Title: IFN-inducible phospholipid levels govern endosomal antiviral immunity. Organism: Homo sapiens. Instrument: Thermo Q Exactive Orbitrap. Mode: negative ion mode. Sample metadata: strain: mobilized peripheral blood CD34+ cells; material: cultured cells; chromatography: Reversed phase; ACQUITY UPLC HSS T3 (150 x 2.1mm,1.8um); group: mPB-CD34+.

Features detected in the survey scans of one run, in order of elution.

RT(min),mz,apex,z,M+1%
9.12,255.658,2.7e4,-,-
9.12,519.178,2.5e4,1,27
9.12,361.249,2.3e4,-,-
9.12,432.194,2.1e4,-,-
9.12,537.349,2.0e4,-,-
9.12,771.461,2.0e4,-,-
9.12,729.414,2.0e4,1,44
9.12,417.181,2.0e4,-,-
9.12,413.224,1.7e4,-,-
9.12,272.884,1.7e4,-,-
9.12,399.208,1.6e4,-,-
9.12,618.435,1.5e4,-,-
9.12,418.178,1.5e4,-,-
9.12,353.165,1.5e4,-,-
9.12,402.133,1.5e4,-,-
9.12,353.211,1.3e4,-,-
9.12,433.192,1.1e4,-,-
9.12,368.248,9.6e3,-,-
9.12,434.171,9.2e3,-,-
9.12,575.186,9.1e3,-,-
9.12,241.073,8.4e3,-,-
9.12,325.152,7.5e3,-,-
9.12,533.193,7.5e3,-,-
9.12,524.335,7.3e3,-,-
9.12,393.269,7.2e3,-,-
9.12,152.035,6.4e3,-,-
9.12,269.177,6.3e3,-,-
9.12,806.625,6.3e3,-,-
9.12,481.286,6.1e3,-,-
9.12,172.142,5.9e3,-,-
9.12,180.859,5.5e3,-,-
9.12,342.200,5.4e3,-,-
9.12,545.284,5.2e3,-,-
9.14,395.196,1.4e4,-,-
9.14,473.212,1.3e4,-,-
9.14,408.200,1.1e4,-,-
9.14,237.872,9.6e3,-,-
9.14,176.895,8.6e3,-,-
9.14,353.217,8.1e3,-,-
9.14,553.179,7.4e3,-,-
9.14,238.871,7.3e3,-,-
9.14,235.954,7.1e3,-,-
9.14,156.990,5.2e3,-,-
9.14,313.932,5.2e3,-,-
9.14,808.516,4.9e3,-,-
9.16,531.331,3.1e4,-,-
9.16,506.293,6.5e3,-,-
9.16,516.175,6.1e3,-,-
9.16,485.167,5.7e3,-,-
9.16,353.201,5.5e3,-,-
9.19,491.320,1.6e4,1,41
9.19,223.134,6.9e3,-,-
9.19,481.126,6.2e3,-,-
9.21,239.060,2.5e4,-,-
9.21,409.246,1.9e4,-,-
9.21,1280.002,1.3e4,-,-
9.21,181.098,4.8e3,-,-
9.22,365.248,1.1e4,-,-
9.22,281.213,7.1e3,-,-
9.22,811.534,6.0e3,-,-
9.22,215.129,5.4e3,-,-
9.22,242.185,5.2e3,-,-
9.22,776.583,5.1e3,-,-
9.23,229.145,6.4e3,-,-
9.23,727.550,6.2e3,-,-
9.23,180.923,4.6e3,-,-
9.25,837.550,6.3e3,-,-
9.26,180.878,7.3e3,-,-
9.26,421.301,6.9e3,-,-
9.26,182.988,6.0e3,-,-
9.26,158.082,3.9e3,-,-
9.28,536.168,2.5e4,-,-
9.28,762.568,7.2e3,-,-
9.28,365.142,6.7e3,-,-
9.28,872.641,6.4e3,-,-
9.28,551.340,6.4e3,-,-
9.28,257.177,5.5e3,-,-
9.28,420.325,4.7e3,-,-
9.28,160.979,4.6e3,-,-
9.29,333.230,2.8e4,-,-
9.29,1165.990,5.6e3,-,-
9.29,533.139,5.4e3,-,-
9.29,207.139,5.3e3,-,-
9.30,293.250,1.2e4,-,-
9.30,165.067,5.8e3,-,-
9.30,309.281,5.0e3,-,-
9.30,524.095,5.0e3,-,-
9.32,355.287,3.4e4,1,25
9.32,393.286,1.6e4,-,-
9.32,485.350,1.3e4,-,-
9.32,353.308,1.2e4,-,-
9.32,234.873,6.5e3,-,-
9.32,160.935,4.5e3,-,-
9.32,271.086,4.3e3,-,-
9.33,202.940,6.3e3,-,-
9.33,266.152,6.3e3,-,-
9.33,507.149,6.2e3,-,-
9.33,776.549,5.8e3,-,-
9.33,255.161,4.4e3,-,-
9.34,727.612,1.0e4,-,-
9.34,186.158,6.2e3,-,-
9.34,230.140,5.4e3,-,-
9.34,473.245,5.4e3,-,-
9.34,425.183,5.4e3,-,-
9.34,850.606,4.5e3,-,-
9.34,257.213,4.4e3,-,-
9.35,349.237,3.4e4,1,22
9.35,613.526,2.8e4,1,53
9.35,366.227,2.4e4,1,30
9.35,521.268,2.0e4,-,-
9.35,431.241,9.7e3,-,-
9.35,476.327,9.2e3,-,-
9.35,205.598,8.4e3,-,-
9.35,167.082,7.8e3,-,-
9.35,208.935,7.0e3,-,-
9.35,377.238,5.6e3,-,-
9.35,311.136,5.3e3,-,-
9.37,204.114,4.9e3,-,-
9.37,238.969,4.5e3,-,-
9.37,227.196,4.0e3,-,-
9.39,295.265,7.1e3,-,-
9.39,213.114,6.3e3,-,-
9.39,238.913,6.2e3,-,-
9.39,211.109,5.3e3,-,-
9.39,189.861,4.9e3,-,-
9.41,494.214,5.7e3,-,-
9.41,223.134,5.2e3,-,-
9.41,808.515,5.0e3,-,-
9.41,536.304,1.1e4,-,-
9.41,197.020,8.7e3,-,-
9.41,315.182,7.2e3,-,-
9.41,420.325,6.0e3,-,-
9.41,158.082,4.7e3,-,-
9.41,311.224,4.7e3,-,-
9.41,639.183,4.7e3,-,-
9.41,285.208,4.6e3,-,-
9.43,472.242,1.7e4,-,-
9.43,492.324,6.5e3,-,-
9.43,180.859,5.9e3,-,-
9.43,679.405,5.4e3,-,-
9.43,152.035,5.0e3,-,-
9.44,248.974,2.8e4,-,-
9.44,559.362,1.4e4,-,-
9.44,155.874,1.0e4,-,-
9.44,157.900,7.8e3,-,-
9.44,422.081,7.6e3,-,-
9.44,239.129,7.2e3,-,-
9.44,721.453,6.3e3,-,-
9.44,596.135,5.5e3,-,-
9.44,169.098,5.3e3,-,-
9.44,162.939,4.9e3,-,-
9.44,774.533,4.3e3,-,-
9.46,495.141,5.2e3,-,-
9.46,168.103,5.0e3,-,-
9.46,197.093,4.9e3,-,-
9.47,166.087,7.1e3,-,-
9.47,369.303,7.0e3,-,-
9.47,209.118,5.0e3,-,-
9.47,211.920,4.9e3,-,-
9.47,410.249,4.6e3,-,-
9.48,868.692,1.3e4,-,-
9.48,257.177,6.7e3,-,-
9.48,181.098,6.0e3,-,-
9.48,165.067,5.3e3,-,-
9.48,311.189,4.5e3,-,-
9.49,282.245,1.3e4,-,-
9.49,489.192,7.1e3,-,-
9.49,302.964,5.2e3,-,-
9.49,222.952,5.1e3,-,-
9.50,195.139,5.6e3,-,-
9.50,828.579,4.6e3,-,-
9.50,167.071,4.3e3,-,-
9.52,537.169,1.1e4,-,-
9.52,521.329,7.4e3,-,-
9.52,656.193,7.2e3,-,-
9.52,163.087,6.4e3,-,-
9.52,405.270,4.9e3,-,-
9.52,1398.894,4.1e3,-,-
9.53,183.005,7.6e3,-,-
9.53,464.316,6.4e3,-,-
9.54,747.569,6.1e3,-,-
9.54,243.161,5.0e3,-,-
9.54,268.237,4.7e3,-,-
9.55,213.016,1.2e4,-,-
9.55,253.182,6.3e3,-,-
9.57,684.318,6.7e3,-,-
9.57,432.196,6.0e3,-,-
9.59,778.601,7.5e3,-,-
9.59,411.349,6.9e3,-,-
9.59,770.573,6.8e3,-,-
9.59,642.381,6.3e3,-,-
9.59,355.323,4.1e3,-,-
9.59,533.139,4.1e3,-,-
9.60,1180.007,8.9e3,-,-
9.60,779.578,6.3e3,-,-
9.60,425.183,5.8e3,-,-
9.62,752.564,1.4e4,-,-
9.62,453.306,5.7e3,-,-
9.62,214.153,4.7e3,-,-
9.62,774.533,4.6e3,-,-
